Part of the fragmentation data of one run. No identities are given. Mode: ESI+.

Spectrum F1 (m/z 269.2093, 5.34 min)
(68.0694, 4)|(69.0702, 5)|(81.0699, 6)|(83.0858, 6)|(93.0700, 6)|(97.0649, 7)|(109.1014, 7)|(111.0809, 6)|(113.0599, 6)|(135.0033, 14)|(137.0578, 7)|(181.0842, 6)|(187.1064, 6)|(215.0121, 6)|(236.8273, 6)|(269.2090, 100)

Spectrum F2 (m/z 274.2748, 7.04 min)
(57.0704, 5)|(97.0648, 7)|(111.0807, 6)|(113.0599, 9)|(118.8416, 5)|(158.1960, 6)|(165.0914, 6)|(176.1607, 6)|(183.1023, 6)|(193.1224, 7)|(221.1181, 6)|(239.1277, 11)|(248.0661, 6)|(256.2642, 7)|(274.2741, 100)

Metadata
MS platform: Q Exactive
Study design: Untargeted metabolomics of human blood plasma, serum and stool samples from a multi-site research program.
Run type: standard
Project: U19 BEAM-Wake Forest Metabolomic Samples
